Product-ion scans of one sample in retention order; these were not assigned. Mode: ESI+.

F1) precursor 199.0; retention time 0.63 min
   Ion m/z  Rel. Int.
---------------------
      61.9         31
      68.1         26
      73.4         23
     101.2         24
     101.9         24
     121.0         31
     122.9         26
     138.0         23
     139.0         49
     140.0         32
     141.0         34
     153.0         38
     157.0        100
     158.0         38
     159.0         24
     175.0         96
     176.0         67
     177.0         47

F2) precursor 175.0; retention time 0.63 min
   Ion m/z  Rel. Int.
---------------------
      91.6         41
      93.4         28
      98.0         33
     107.0         33
     121.0         48
     122.9         29
     125.0         40
     134.0         29
     136.9         28
     139.0         65
     142.0         28
     143.0         43
     146.0         37
     155.0         31
     157.0        100
     164.0         29
     173.0         33
     175.0         67

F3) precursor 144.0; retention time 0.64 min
   Ion m/z  Rel. Int.
---------------------
      50.9         42
      92.1         18
      98.0         41
      99.5          6
     107.0         54
     107.8          6
     116.0         72
     125.0         74
     132.2         63
     134.0        100
     134.5         88
     135.7         30

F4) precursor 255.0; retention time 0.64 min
   Ion m/z  Rel. Int.
---------------------
     109.7         18
     139.0         18
     140.1         17
     143.0         17
     175.6         17
     176.9         16
     180.9         24
     185.9         17
     198.9         34
     199.9         42
     200.9         48
     208.9         32
     214.9         20
     216.9         72
     217.0         16
     218.9         18
     235.0        100
     253.0         24

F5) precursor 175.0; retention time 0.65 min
   Ion m/z  Rel. Int.
---------------------
      84.7         26
      86.1         21
      98.0         21
      98.2         22
     107.0         26
     116.0         22
     118.5         22
     120.9         42
     127.9         19
     132.0         21
     139.0         31
     140.0         20
     141.0         40
     156.0         22
     157.0         41
     158.0         24
     159.0         20
     175.0        100

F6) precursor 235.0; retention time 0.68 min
   Ion m/z  Rel. Int.
---------------------
     112.7         24
     134.5         31
     150.9         24
     164.9         27
     165.9         26
     177.9         26
     185.0         28
     185.9         26
     186.9         23
     198.9         36
     206.9         27
     208.9         42
     209.9         23
     213.9         26
     216.9         47
     218.0         28
     218.9         23
     235.0        100

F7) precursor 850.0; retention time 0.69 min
   Ion m/z  Rel. Int.
---------------------
     237.0         14
     259.1         12
     314.7         13
     320.9         14
     389.8         14
     420.0         14
     429.9         16
     452.0         13
     471.9         13
     546.8         18
     584.0         13
     660.5         18
     676.0         16
     689.2         19
     694.0         17
     808.0        100
     808.1         14
     809.0         19

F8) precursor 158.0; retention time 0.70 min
   Ion m/z  Rel. Int.
---------------------
      47.8         22
      98.0         26
      98.4         31
     106.0         21
     107.0         36
     107.0         23
     108.0         25
     116.0         64
     116.9         20
     118.0         27
     125.0         76
     125.5         34
     134.0        100
     134.9         66
     139.0         24
     143.0         56
     143.5         59
     153.0         22

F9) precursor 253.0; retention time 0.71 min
   Ion m/z  Rel. Int.
---------------------
      55.6         14
      67.5         14
     115.3         12
     130.8         11
     167.9         15
     175.0         11
     180.9         14
     181.9         13
     185.6         11
     198.9         19
     199.9         19
     203.9         11
     216.9         51
     217.6         15
     235.0        100
     236.0         19
     237.0         18
     247.9         12

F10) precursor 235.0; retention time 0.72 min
   Ion m/z  Rel. Int.
---------------------
     135.0         22
     136.9         24
     157.0         28
     163.0         27
     164.9         22
     166.9         26
     175.0         25
     178.0         24
     186.9         32
     194.9         23
     198.9         54
     200.9         30
     208.9         29
     216.5         25
     218.9         23
     221.9         25
     234.9        100
     235.0         24

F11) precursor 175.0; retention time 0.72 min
   Ion m/z  Rel. Int.
---------------------
      46.5         26
      46.7         26
      51.7         32
      72.0         27
      77.8         40
      89.0         26
     114.1         37
     120.9         33
     121.0         27
     122.9         30
     127.2         31
     134.0         27
     135.5         39
     141.0         38
     141.2         27
     147.7         27
     157.0        100
     175.0         37

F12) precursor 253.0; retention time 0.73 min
   Ion m/z  Rel. Int.
---------------------
      85.7         14
     128.0         16
     139.0         16
     149.9         21
     176.9         15
     180.9         14
     186.9         14
     198.9         70
     204.9         17
     208.2         16
     208.9         14
     216.9         70
     217.9         27
     218.0         17
     230.9         13
     231.9         16
     234.9        100
     236.9         14

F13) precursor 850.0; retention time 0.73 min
   Ion m/z  Rel. Int.
---------------------
      71.2         16
     184.0         18
     319.9         14
     395.3         16
     432.0         13
     504.0         14
     563.9         19
     585.0         16
     636.0         15
     661.4         20
     667.7         16
     676.0         15
     677.1         16
     678.7         13
     682.1         13
     796.6         15
     807.3         17
     808.0        100

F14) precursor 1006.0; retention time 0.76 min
   Ion m/z  Rel. Int.
---------------------
      84.9         40
     107.9         42
     419.3         43
     455.0         28
     476.7         21
     566.0         43
     739.2         20
     746.3         33
     751.7         34
     787.2         39
     836.8         43
     842.5         45
     882.0         34
     902.0         29
     944.0         54
     944.8         27
    1005.9        100
    1006.0         75

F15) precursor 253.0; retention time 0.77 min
   Ion m/z  Rel. Int.
---------------------
      58.3         11
      92.6         11
     120.9         10
     155.0         11
     160.0         12
     180.9         23
     180.9         10
     193.0         11
     198.9         46
     199.9         16
     200.9         19
     201.5         11
     208.9         17
     216.9         25
     234.9        100
     236.0         11
     239.9         22
     253.0         20

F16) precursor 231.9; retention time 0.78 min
   Ion m/z  Rel. Int.
---------------------
      48.1         61
      70.0         49
      95.1         58
     130.9         45
     156.4         59
     158.9         55
     159.3         19
     160.9         47
     162.0         93
     165.9         51
     168.9         68
     171.0        100
     198.9         72
     204.9         58
     205.9         66
     208.4         69
     208.9         66
     213.9         76

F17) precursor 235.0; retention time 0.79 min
   Ion m/z  Rel. Int.
---------------------
      60.9         24
      86.8         28
     112.4         30
     150.9         29
     158.0         24
     165.0         29
     165.9         32
     171.0         26
     176.9         24
     178.9         26
     186.1         24
     187.0         26
     191.9         27
     198.9         93
     201.0         31
     210.9         27
     222.9         35
     235.0        100

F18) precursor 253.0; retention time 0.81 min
   Ion m/z  Rel. Int.
---------------------
      82.8         19
     103.1         14
     153.0         21
     159.2         15
     174.0         17
     180.7         14
     180.9         26
     191.9         17
     198.9         52
     204.9         15
     208.9         16
     209.9         14
     216.9         48
     219.5         17
     230.9         17
     234.9        100
     236.0         16
     253.0         29

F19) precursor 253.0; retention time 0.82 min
   Ion m/z  Rel. Int.
---------------------
      97.9         11
     154.1         10
     160.3         11
     164.0         11
     173.0         10
     180.9         29
     187.9         10
     191.9         12
     195.9         11
     198.9         42
     200.9         16
     208.9         20
     216.9         45
     230.9         20
     235.0        100
     235.9         13
     236.9         27
     253.0         34

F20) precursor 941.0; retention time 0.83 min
   Ion m/z  Rel. Int.
---------------------
     339.5         74
     351.3         76
     386.5        100
     395.5         80
     413.9         66
     414.3         56
     445.8         84
     546.0         80
     566.0         52
     621.8         78
     628.2         60
     636.9         66
     666.7         48
     709.4         64
     796.8         54
     824.6         80
     832.1         84
     902.0         88

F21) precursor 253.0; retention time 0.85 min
   Ion m/z  Rel. Int.
---------------------
     125.9         11
     149.6         12
     161.1         11
     177.9         13
     180.9         11
     183.9         11
     184.9         11
     198.9         43
     199.9         14
     204.0         11
     204.4         14
     213.4         12
     216.9         54
     218.0         13
     228.9         11
     235.0        100
     236.9         11
     253.0         19

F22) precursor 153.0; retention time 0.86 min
   Ion m/z  Rel. Int.
---------------------
      51.4         22
     113.7         10
     116.9         52
     134.9        100
     139.0         62
     149.8         12
     153.0         38

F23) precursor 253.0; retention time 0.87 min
   Ion m/z  Rel. Int.
---------------------
      83.1         15
     122.7         16
     135.0         16
     164.5         15
     174.0         15
     181.0         18
     198.9         82
     199.9         34
     216.9         77
     217.8         14
     217.9         23
     218.9         18
     230.9         17
     235.0        100
     235.9         22
     236.9         14
     237.0         21
     253.0         28

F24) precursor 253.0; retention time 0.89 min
   Ion m/z  Rel. Int.
---------------------
      49.1         24
     112.9         25
     140.9         26
     143.9         23
     149.9         27
     153.0         23
     180.9         60
     183.9         34
     198.9        100
     199.9         27
     216.9         81
     218.9         41
     231.9         22
     232.5         23
     235.0         88
     235.9         40
     237.0         22
     253.0         70

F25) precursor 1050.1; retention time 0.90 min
   Ion m/z  Rel. Int.
---------------------
      51.5         18
      78.7         23
      97.0         18
     126.0         20
     127.1         26
     129.1        100
     135.0         26
     459.3         14
     518.2         15
     592.7         20
     777.6         17
     840.0         14
     854.5         32
     923.0         16
     944.0         25
    1005.9         22
    1006.0         17
    1011.9         18

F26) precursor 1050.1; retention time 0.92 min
   Ion m/z  Rel. Int.
---------------------
      59.2         31
      59.2         24
     129.1        100
     132.1         23
     788.2         20
     791.1         15
     827.0         12
     923.0         17
     933.2         20
     944.0         24
     945.0         12
    1006.0         37
    1006.0         12
    1007.0         13
    1007.9         17
    1024.0         24
    1026.0         20
    1028.0         18

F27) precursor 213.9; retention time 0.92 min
   Ion m/z  Rel. Int.
---------------------
      70.6         33
      98.0         28
     107.0         56
     108.1         27
     116.0         28
     120.9         37
     125.0         31
     125.0         34
     125.0         60
     134.5         31
     135.0         36
     143.0        100
     144.0         28
     155.0         31
     164.0         28
     173.9         31
     175.0         34
     202.1         28

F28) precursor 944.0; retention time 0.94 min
   Ion m/z  Rel. Int.
---------------------
     314.4         22
     340.0         21
     451.5         26
     480.5         18
     508.0         12
     546.0         11
     567.0         21
     687.2          9
     726.6         12
     741.5         16
     778.6         13
     784.7          9
     818.7         18
     898.7          7
     944.0        100
     944.1         19
     944.2          7
     944.4          8

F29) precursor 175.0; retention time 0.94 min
   Ion m/z  Rel. Int.
---------------------
      60.3         38
     107.0         36
     107.5         35
     116.0         71
     117.5         44
     133.0         36
     134.0         35
     135.0         35
     135.1         35
     140.0         51
     155.0         41
     157.0         85
     158.0         34
     159.0         65
     164.0         35
     165.0         35
     171.0         47
     175.0        100

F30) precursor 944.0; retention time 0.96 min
   Ion m/z  Rel. Int.
---------------------
      66.5         28
     110.1         25
     151.0         26
     368.5         27
     387.0         26
     442.5         34
     481.0         33
     677.1         37
     702.6         23
     722.7         22
     743.6         34
     753.1         21
     784.2         28
     790.0         27
     824.2         21
     944.0        100
     944.1         31
     944.1         31

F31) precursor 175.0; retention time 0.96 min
   Ion m/z  Rel. Int.
---------------------
      67.7         20
      76.6         20
      86.6         23
      89.5         23
      98.0         23
     107.1         22
     120.8         25
     120.9         19
     122.0         20
     129.0         25
     134.0         28
     136.0         25
     136.1         21
     139.0         26
     156.5         20
     157.0         62
     159.0         28
     175.0        100

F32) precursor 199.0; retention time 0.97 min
   Ion m/z  Rel. Int.
---------------------
      72.3         44
      91.6         43
     105.0         42
     111.6         42
     116.0         48
     116.9         46
     120.9        100
     125.9         43
     137.4         48
     139.0         59
     139.9         42
     141.0         95
     157.0         90
     159.0         99
     171.0         53
     172.5         47
     175.0         94
     177.0         64

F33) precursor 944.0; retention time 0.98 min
   Ion m/z  Rel. Int.
---------------------
     234.8         18
     339.5         30
     358.5         25
     386.5         19
     395.5         23
     442.5         22
     442.6         21
     451.5         29
     452.0         20
     546.0         18
     558.8         18
     736.1         22
     736.7         19
     772.0         28
     801.5         23
     899.5         28
     929.6         19
     944.0        100

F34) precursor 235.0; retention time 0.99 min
   Ion m/z  Rel. Int.
---------------------
      48.5         30
     128.9         37
     146.9         22
     159.4         24
     161.9         31
     165.0         30
     168.9         59
     178.4         28
     180.9         26
     181.9         24
     190.1         32
     191.9         30
     194.0         30
     196.9         27
     198.9         79
     209.9         31
     218.9         23
     234.9        100

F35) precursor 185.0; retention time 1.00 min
   Ion m/z  Rel. Int.
---------------------
      77.7         28
      79.9         29
      89.4         26
      93.9         31
     107.0         34
     116.0         58
     116.5         30
     125.0         48
     129.4         26
     134.0        100
     134.5         30
     135.0         28
     136.9         32
     139.0         27
     140.0         28
     143.0         88
     157.0         27
     164.0         29

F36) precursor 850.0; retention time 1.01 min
   Ion m/z  Rel. Int.
---------------------
     112.0         20
     122.3         18
     163.4         20
     176.0         25
     229.9         21
     241.9         18
     259.0         18
     286.6         22
     359.9         23
     453.0         21
     540.7         19
     564.0         18
     671.4         21
     676.0         22
     787.0         21
     808.0        100
     809.0         23
     809.1         21

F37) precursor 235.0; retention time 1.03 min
   Ion m/z  Rel. Int.
---------------------
      80.9         23
     114.0         26
     121.0         22
     132.9         26
     141.1         25
     147.9         23
     168.9         35
     171.0         23
     176.9         27
     178.9         35
     188.3         26
     198.9         88
     201.9         23
     208.9         54
     216.9         53
     217.9         25
     230.9         30
     234.9        100

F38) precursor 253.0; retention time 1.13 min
   Ion m/z  Rel. Int.
---------------------
      64.7         17
      89.3         14
     175.0         15
     181.9         14
     196.8         16
     198.0         14
     198.9         68
     199.9         14
     203.0         17
     208.9         25
     216.9         32
     218.9         19
     234.9         17
     235.0        100
     236.0         16
     239.9         16
     253.0         23
     253.0         20

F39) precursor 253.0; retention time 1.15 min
   Ion m/z  Rel. Int.
---------------------
      56.8         10
      70.5          8
      72.0          9
     121.7          9
     124.3         10
     139.0          9
     168.9          9
     191.9         10
     193.4         10
     198.9         23
     208.4         11
     216.9         24
     217.9          9
     234.9        100
     236.9          9
     237.0         18
     253.0         20
     253.0          9

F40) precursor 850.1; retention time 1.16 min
   Ion m/z  Rel. Int.
---------------------
     127.0         23
     236.0         22
     249.0         27
     249.9         21
     348.0         20
     389.9         23
     452.0         21
     525.0         26
     564.0         28
     564.0         29
     568.7         28
     585.1         30
     723.7         26
     807.8         39
     808.0        100
     809.0         51
     809.9         28
     810.0         25

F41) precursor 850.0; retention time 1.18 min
   Ion m/z  Rel. Int.
---------------------
     176.0         23
     269.4         21
     275.9         19
     322.9         24
     347.0         21
     379.6         23
     391.0         19
     524.0         21
     544.0         45
     564.0         29
     646.9         23
     654.3         23
     676.0         37
     696.0         20
     709.2         26
     808.0        100
     808.1         19
     809.0         24

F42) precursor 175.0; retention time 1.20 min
   Ion m/z  Rel. Int.
---------------------
      65.0         27
      83.2         33
      98.8         27
     101.0         36
     116.0         35
     116.9         31
     122.9         39
     126.0         31
     134.0         35
     134.9         45
     138.9         58
     141.0         63
     143.0         33
     155.0         30
     157.0         87
     157.0         30
     158.0         42
     175.0        100

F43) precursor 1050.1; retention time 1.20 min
   Ion m/z  Rel. Int.
---------------------
      73.9         20
     129.1        100
     129.1         27
     132.9         19
     159.0         23
     502.8         22
     653.9         21
     801.7         27
     846.1         28
     864.9         23
     880.7         20
     922.0         17
     923.0         19
     952.0         21
     992.0         20
    1005.9         19
    1006.0         22
    1006.9         20

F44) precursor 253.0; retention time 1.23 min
   Ion m/z  Rel. Int.
---------------------
      73.6         14
     102.5         13
     134.9         17
     149.7         13
     152.5         12
     176.9         14
     183.9         14
     198.9         13
     198.9         51
     200.9         19
     208.4         13
     216.9         25
     218.9         13
     231.9         14
     234.9        100
     235.9         18
     236.9         17
     253.0         48

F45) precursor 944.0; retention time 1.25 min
   Ion m/z  Rel. Int.
---------------------
     136.0         19
     368.5         23
     376.5         22
     395.9         20
     453.5         23
     498.5         16
     508.3         17
     603.2         25
     627.9         21
     638.9         16
     678.0         21
     687.2         21
     729.5         22
     769.9         23
     839.8         18
     904.0         16
     911.4         17
     944.0        100

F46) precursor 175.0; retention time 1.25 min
   Ion m/z  Rel. Int.
---------------------
      50.2         19
      55.1         21
      95.9         23
      99.0         22
     107.0         23
     123.0         18
     134.0         44
     134.5         25
     136.9         19
     138.9         20
     141.0         48
     143.0         19
     154.9         19
     157.0        100
     157.0         20
     165.0         25
     173.0         21
     175.0         26

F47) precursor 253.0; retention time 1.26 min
   Ion m/z  Rel. Int.
---------------------
     101.0         22
     134.9         20
     158.9         20
     180.9         21
     190.5         22
     192.0         23
     198.9         55
     199.9         23
     200.1         20
     200.9         24
     203.9         25
     207.8         20
     208.9         31
     214.1         25
     216.9         47
     235.0        100
     236.9         27
     253.0         26

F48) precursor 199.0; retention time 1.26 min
   Ion m/z  Rel. Int.
---------------------
      48.3         25
     106.0         28
     114.4         33
     116.7         26
     116.9         37
     119.0         24
     135.9         34
     137.2         25
     139.0         87
     141.0         41
     143.0         32
     144.2         26
     157.0         58
     162.0         30
     171.0         25
     175.0        100
     177.0         25
     193.0         26

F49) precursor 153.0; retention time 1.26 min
   Ion m/z  Rel. Int.
---------------------
     107.0         43
     116.9        100
     123.9         23
     124.2         55
     125.0         55
     125.3         38
     125.6         18
     128.1          8
     134.9         92
     136.9         40
     143.0         12
     151.0         47
     152.9         29

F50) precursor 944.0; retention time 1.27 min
   Ion m/z  Rel. Int.
---------------------
     176.0         24
     231.4         24
     248.6         16
     263.5         19
     302.5         18
     328.1         15
     331.0         14
     395.5         16
     395.9         23
     500.5         21
     658.0         15
     690.7         16
     791.0         16
     887.6         17
     889.7         14
     944.0        100
     944.1         17
     944.2         19

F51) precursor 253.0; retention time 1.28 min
   Ion m/z  Rel. Int.
---------------------
      48.4         28
      53.0         24
      60.4         23
      79.8         25
     173.9         28
     180.9         31
     183.0         25
     183.9         24
     198.9         51
     200.9         41
     208.9         29
     216.9         67
     217.4         25
     222.4         24
     235.0        100
     236.9         47
     248.9         24
     253.0         31

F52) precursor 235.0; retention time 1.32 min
   Ion m/z  Rel. Int.
---------------------
      77.2         23
     110.6         21
     134.9         20
     135.1         22
     149.9         20
     153.0         20
     155.1         17
     160.9         18
     180.9         32
     192.1         27
     198.9         17
     200.4         29
     208.9         36
     213.9         19
     216.9         21
     218.4         19
     234.9        100
     235.0         19

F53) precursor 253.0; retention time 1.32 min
   Ion m/z  Rel. Int.
---------------------
      71.1         11
     159.9         11
     165.1         10
     175.0          9
     180.9         10
     185.9         10
     186.2         11
     198.9         49
     199.0         12
     200.9         10
     201.0         16
     203.9         10
     208.9          9
     209.4         13
     216.9         21
     218.9         13
     235.0        100
     253.0         13

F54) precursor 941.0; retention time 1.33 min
   Ion m/z  Rel. Int.
---------------------
     368.5         77
     480.5         66
     498.5         62
     507.5        100
     508.0         84
     545.9         41
     558.6         57
     607.7         59
     639.9         50
     658.0         73
     679.8         52
     732.9         46
     742.1         80
     742.5         86
     763.7         73
     772.7         70
     857.1         43
     883.7         68

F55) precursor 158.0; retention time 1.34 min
   Ion m/z  Rel. Int.
---------------------
      70.2         18
      90.0         27
      98.0         74
     107.0         47
     115.1         29
     116.0         27
     120.2         19
     120.9         20
     125.0         60
     125.5         24
     134.0        100
     134.9         18
     135.0         23
     136.9         19
     139.0         34
     143.0         47
     143.0         24
     145.5         24

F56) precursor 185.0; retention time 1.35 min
   Ion m/z  Rel. Int.
---------------------
      76.3         25
      89.0         24
      89.4         27
      98.0         33
     107.5         28
     125.0         40
     128.0         24
     133.9         29
     134.0        100
     134.9         42
     136.9         28
     140.0         26
     143.0         72
     152.9         43
     157.0         25
     164.0         28
     175.0         25
     177.0         24

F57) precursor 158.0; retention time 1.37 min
   Ion m/z  Rel. Int.
---------------------
      77.7         15
      89.0         35
     101.0         17
     107.0         39
     116.0         17
     118.0         18
     120.0         18
     125.0         22
     126.0         15
     133.5         21
     134.0        100
     134.5         26
     134.9         25
     135.0         22
     135.3         17
     139.0         21
     143.0         16
     153.0         16

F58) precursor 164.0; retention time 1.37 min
   Ion m/z  Rel. Int.
---------------------
      59.8         67
      84.9         60
      89.0         74
      98.0         42
     107.0         59
     116.0         60
     116.5         46
     116.9         40
     125.0        100
     134.0         63
     134.9         70
     143.0         62
     144.0         65
     145.0         34
     148.1         56
     148.9         58
     157.0         34
     164.0         63

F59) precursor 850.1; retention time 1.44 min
   Ion m/z  Rel. Int.
---------------------
     112.0         31
     228.9         21
     299.9         25
     313.0         24
     318.3         28
     319.9         24
     339.9         38
     349.0         26
     543.9         30
     575.0         23
     582.5         23
     593.8         22
     617.7         33
     676.0         57
     696.0         25
     754.7         24
     808.0        100
     809.0         47

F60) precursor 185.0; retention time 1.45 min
   Ion m/z  Rel. Int.
---------------------
      61.4         21
      89.0         24
      90.5         24
      94.1         21
      98.0         51
     107.0         46
     107.5         24
     116.0         21
     118.0         21
     125.0         46
     127.0         24
     127.9         24
     129.0         21
     134.0        100
     134.0         22
     135.9         21
     143.0         41
     171.0         51

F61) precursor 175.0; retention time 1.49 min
   Ion m/z  Rel. Int.
---------------------
      46.7         20
      96.4         18
      98.7         17
     109.0         19
     112.0         16
     117.0         16
     118.9         17
     121.0         20
     125.0         22
     134.5         16
     134.9         17
     139.0         41
     141.0         16
     143.0         20
     157.0         41
     159.0         20
     167.0         20
     175.0        100

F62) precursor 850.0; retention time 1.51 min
   Ion m/z  Rel. Int.
---------------------
     114.9         22
     156.0         23
     264.3         32
     277.0         20
     317.9         20
     349.0         25
     389.0         21
     526.4         24
     543.8         33
     543.9         20
     564.0         29
     584.0         23
     656.0         32
     674.7         24
     676.0         22
     778.7         21
     808.0        100
     832.3         22

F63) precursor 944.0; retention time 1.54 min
   Ion m/z  Rel. Int.
---------------------
     149.6          9
     349.5         17
     395.5         20
     399.2         16
     480.5         15
     546.0          7
     547.0         12
     720.8         26
     765.0         19
     778.6         10
     790.0         10
     895.6         10
     902.0          9
     935.9          7
     944.0        100

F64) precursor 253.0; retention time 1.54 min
   Ion m/z  Rel. Int.
---------------------
      52.7         19
      89.0         22
     125.1         19
     145.9         22
     153.0         21
     180.9         30
     185.9         21
     198.9         63
     216.9         33
     217.9         19
     222.4         33
     235.0        100
     235.0         20
     235.4         20
     236.0         31
     236.9         33
     239.9         20
     253.0         57

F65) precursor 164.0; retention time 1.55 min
   Ion m/z  Rel. Int.
---------------------
      98.0         24
     107.0         12
     116.0         31
     116.0          7
     116.9         24
     120.9         42
     122.9         21
     125.0         30
     126.0         39
     127.1         10
     134.0         61
     134.2          8
     134.9         37
     138.0         30
     139.0         35
     143.0        100
     157.9         28
     164.0         31

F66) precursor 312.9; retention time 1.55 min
   Ion m/z  Rel. Int.
---------------------
      78.5         31
     111.2         28
     118.5         30
     224.9         37
     230.9         30
     232.9         27
     236.9         29
     253.9         28
     254.9         29
     259.9         26
     260.9         28
     276.9         28
     277.9         34
     284.3         32
     294.9        100
     295.9         64
     296.9         27
     299.9         28

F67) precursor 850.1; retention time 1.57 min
   Ion m/z  Rel. Int.
---------------------
     237.0         31
     359.9         20
     369.0         21
     432.9         24
     451.9         24
     461.0         15
     472.0         18
     515.9         18
     521.0         17
     584.0         24
     657.0         20
     692.6         24
     696.0         28
     696.7         19
     722.3         19
     807.9         16
     808.0        100
     809.0         18

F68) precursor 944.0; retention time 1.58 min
   Ion m/z  Rel. Int.
---------------------
     115.9         18
     339.6         21
     342.8         15
     369.0         18
     375.9         15
     395.5         17
     425.0         21
     480.5         29
     507.5         15
     545.9         25
     605.8         17
     608.3         17
     658.0         16
     678.0         17
     731.2         19
     790.0         18
     902.0         15
     944.0        100

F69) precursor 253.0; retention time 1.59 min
   Ion m/z  Rel. Int.
---------------------
      81.4         15
      95.5         19
     139.0         17
     141.1         16
     158.1         17
     165.9         25
     167.0         15
     180.9         26
     195.9         18
     198.9        100
     199.9         16
     203.9         15
     216.9         38
     234.9         85
     236.0         20
     236.0         24
     236.9         15
     253.0         34

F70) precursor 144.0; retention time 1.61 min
   Ion m/z  Rel. Int.
---------------------
      89.5         20
      98.0         73
     107.0         37
     116.0        100
     116.9         62
     120.9         26
     125.0         44
     125.5         10
     134.0         91
     134.9         39

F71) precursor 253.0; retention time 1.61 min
   Ion m/z  Rel. Int.
---------------------
      45.0         14
     112.9         15
     134.9         15
     140.9         18
     146.9         13
     152.9         14
     180.9         44
     198.9         32
     201.9         16
     208.9         23
     213.9         19
     215.2         14
     216.9         36
     217.4         14
     235.0        100
     235.1         14
     236.9         29
     253.0         25

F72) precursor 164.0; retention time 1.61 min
   Ion m/z  Rel. Int.
---------------------
     116.0        100
     116.0          5
     125.0         37
     126.0         34
     134.0         28
     134.0         68
     134.5         27
     143.0         47
     144.0         27

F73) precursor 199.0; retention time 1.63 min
   Ion m/z  Rel. Int.
---------------------
      73.5         23
     111.4         31
     116.0         21
     116.9         24
     123.0         22
     132.0         27
     139.0         45
     141.0         23
     141.0         27
     142.0         25
     147.0         31
     157.0        100
     158.0         28
     162.9         21
     175.0         85
     176.5         22
     177.0         81
     193.0         28

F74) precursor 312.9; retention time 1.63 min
   Ion m/z  Rel. Int.
---------------------
      48.5         50
      73.3         41
     155.9         72
     187.0         49
     191.9         43
     234.9         45
     245.9         42
     256.9         47
     258.9         43
     260.9         89
     260.9         42
     269.9         64
     276.9         65
     277.9         46
     278.9         42
     287.9         49
     294.9        100
     295.9         44

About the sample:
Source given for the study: Actinomyces
Mass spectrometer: maXis
Project: ICBG Stuffs Upload
Accession: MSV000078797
